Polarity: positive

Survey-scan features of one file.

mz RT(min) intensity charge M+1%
245.023 0.70 9.7e1 - -
270.953 0.70 9.4e1 - -
296.949 0.70 6.4e1 - -
640.887 0.71 5.3e2 - -
638.888 0.71 4.2e2 - -
639.886 0.71 3.8e2 - -
641.882 0.71 3.5e2 - -
111.010 0.71 3.4e2 - -
671.841 0.71 3.2e2 1 56
112.007 0.71 3.1e2 1 6
642.882 0.71 2.8e2 - -
669.841 0.71 2.8e2 - -
254.945 0.71 2.8e2 - -
243.022 0.71 2.6e2 - -
670.843 0.71 2.3e2 - -
413.885 0.71 2.3e2 - -
384.930 0.71 2.1e2 - -
224.993 0.71 2.1e2 - -
128.021 0.71 2.1e2 - -
268.952 0.71 1.7e2 - -
183.965 0.71 1.5e2 - -
170.070 0.71 1.4e2 - -
151.039 0.71 1.4e2 1 20
414.892 0.71 1.3e2 - -
127.027 0.71 1.3e2 - -
202.973 0.71 1.2e2 - -
700.804 0.71 1.1e2 - -
524.906 0.71 1.1e2 - -
526.902 0.71 1.0e2 - -
612.890 0.71 1.0e2 - -
525.906 0.71 9.4e1 - -
702.796 0.71 8.8e1 - -
130.041 0.71 8.8e1 - -
613.871 0.71 8.6e1 - -
441.881 0.71 8.0e1 - -
555.862 0.71 7.9e1 - -
147.054 0.71 7.5e1 - -
498.908 0.71 6.8e1 - -
755.858 0.71 6.6e1 - -
754.866 0.71 6.6e1 - -
223.989 0.72 5.6e2 - -
200.975 0.72 3.1e2 - -
382.933 0.72 2.8e2 - -
213.919 0.72 2.5e2 1 24
184.963 0.72 1.4e2 - -
114.990 0.72 1.4e2 - -
415.884 0.72 1.2e2 - -
410.929 0.72 1.2e2 - -
644.872 0.72 1.1e2 - -
496.917 0.72 8.4e1 - -
231.930 0.72 7.8e1 - -
411.924 0.72 7.6e1 - -
386.923 0.72 7.0e1 - -
100.025 0.72 7.0e1 - -
499.904 0.72 6.8e1 - -
182.964 0.73 4.0e2 - -
129.039 0.73 3.7e2 - -
140.963 0.73 2.6e2 - -
201.978 0.73 1.0e2 - -
299.907 0.73 9.8e1 - -
131.041 0.74 6.5e1 - -
320.869 0.76 1.0e3 - -
322.869 0.76 4.5e2 - -
488.793 0.77 2.2e2 - -
542.734 0.78 4.7e2 - -
458.775 0.78 4.2e2 - -
544.735 0.78 2.8e2 - -
460.774 0.78 1.9e2 - -
442.801 0.78 1.8e2 - -
610.723 0.78 6.9e1 - -
380.773 0.79 4.3e2 - -
632.654 0.79 2.9e2 - -
716.622 0.79 2.4e2 - -
800.579 0.79 1.6e2 - -
294.850 0.79 1.0e2 - -
290.849 0.79 2.5e3 - -
206.884 0.79 1.5e3 - -
122.925 0.79 9.9e2 - -
292.851 0.79 8.5e2 - -
208.888 0.79 4.7e2 - -
274.876 0.79 2.4e2 - -
548.699 0.79 2.0e2 - -
124.925 0.79 1.8e2 - -
291.856 0.79 1.2e2 - -
876.525 0.79 7.8e1 - -
204.874 0.82 3.1e2 - -
175.122 0.82 1.8e2 - -
185.035 0.83 3.1e2 - -
171.019 0.83 2.3e2 - -
105.112 0.83 1.0e2 - -
296.072 0.84 1.4e2 - -
184.076 0.84 1.4e2 - -
305.137 0.84 8.9e1 - -
446.766 0.84 8.2e1 - -
134.047 0.84 6.5e1 - -
186.020 0.85 2.2e2 - -
258.114 0.85 2.1e2 - -
174.899 0.85 1.5e2 - -
148.059 0.85 6.2e2 - -
102.056 0.85 1.4e2 - -
149.066 0.85 6.9e1 - -
147.078 0.86 3.3e2 - -
104.071 0.86 2.4e2 - -
215.022 0.86 2.1e2 - -
219.029 0.87 2.7e2 - -
455.118 0.89 1.1e3 - -
138.055 0.89 4.5e2 - -
457.120 0.89 1.8e2 - -
263.016 0.91 7.9e2 - -
264.025 0.91 9.5e1 - -
335.066 0.92 5.2e2 - -
325.117 0.92 3.5e2 1 14
490.183 0.92 3.0e2 - -
343.128 0.92 2.0e2 - -
161.095 0.92 1.4e2 - -
123.056 0.92 1.3e2 - -
145.052 0.92 1.3e2 - -
476.168 0.92 1.1e2 1 24
783.223 0.92 9.2e1 - -
867.273 0.92 6.7e1 - -
514.131 0.92 6.5e1 - -
677.184 0.92 6.4e1 - -
348.071 0.93 1.0e3 - -
543.133 0.93 6.3e2 1 20
276.122 0.93 5.4e2 - -
127.041 0.93 2.0e2 - -
707.210 0.93 1.2e2 - -
325.044 0.93 1.1e2 - -
706.188 0.93 9.4e1 - -
525.160 0.93 8.9e1 - -
136.064 0.93 7.6e1 - -
364.072 0.93 7.5e1 - -
381.066 0.94 3.2e3 - -
382.081 0.94 9.8e2 - -
383.082 0.94 7.7e2 1 15
365.108 0.94 4.8e2 1 15
723.202 0.94 4.2e2 - -
279.050 0.94 9.3e1 - -
261.044 0.94 9.1e1 - -
1066.328 0.94 8.6e1 - -
725.204 0.94 8.3e1 - -
381.550 0.94 8.2e1 - -
613.165 0.94 7.4e1 - -
460.208 0.95 4.1e2 - -
247.047 0.95 9.8e1 - -
738.153 0.95 8.4e1 - -
118.087 0.96 3.2e2 1 8
277.036 0.96 2.6e2 - -
859.130 0.96 9.6e1 - -
517.010 0.97 1.5e2 - -
242.994 0.99 4.0e2 - -
276.122 1.23 9.0e1 - -
277.111 1.29 7.5e1 - -
152.058 1.30 6.6e1 - -
118.087 1.32 2.3e2 - -
484.121 1.32 1.9e2 - -
356.167 1.32 6.5e1 - -
348.071 1.33 9.7e2 - -
349.079 1.33 2.0e2 - -
364.074 1.33 1.0e2 - -
277.038 1.34 1.6e2 - -
277.036 1.39 6.9e1 - -
150.061 1.43 1.7e2 - -
133.035 1.43 9.3e1 - -
169.016 1.49 1.8e2 - -
449.976 1.49 6.6e1 - -
393.989 1.51 2.7e2 - -
129.020 1.51 2.7e2 - -
437.977 1.51 2.5e2 - -
139.004 1.51 2.3e2 1 8
438.986 1.51 2.1e2 - -
230.995 1.52 8.8e1 1 10
157.015 1.52 8.7e1 - -
337.095 1.53 2.1e2 - -
141.962 1.75 7.1e1 - -
123.046 1.78 2.3e2 1 11
643.175 1.80 2.2e2 - -
322.086 1.81 3.5e2 - -
130.053 1.81 7.1e1 1 15
332.138 1.83 2.1e2 - -
113.036 1.84 7.5e1 - -
229.159 1.84 9.4e1 - -
182.081 1.87 5.6e2 1 13
165.056 1.87 3.9e2 - -
136.077 1.87 1.9e2 - -
484.125 1.87 9.9e1 - -
166.063 1.87 7.4e1 - -
613.165 1.88 3.5e2 1 29
307.083 1.88 3.4e2 2 30
346.063 1.88 2.0e2 - -
147.048 1.88 7.0e1 - -
101.025 1.89 1.4e2 - -
308.090 1.89 8.6e1 - -
241.159 1.89 6.6e1 - -
132.101 1.94 4.5e2 - -
348.074 1.94 3.7e2 1 15
269.112 1.97 4.9e2 1 17
136.063 1.97 3.5e2 1 10
132.098 2.04 6.0e2 - -
152.059 2.04 1.6e2 - -
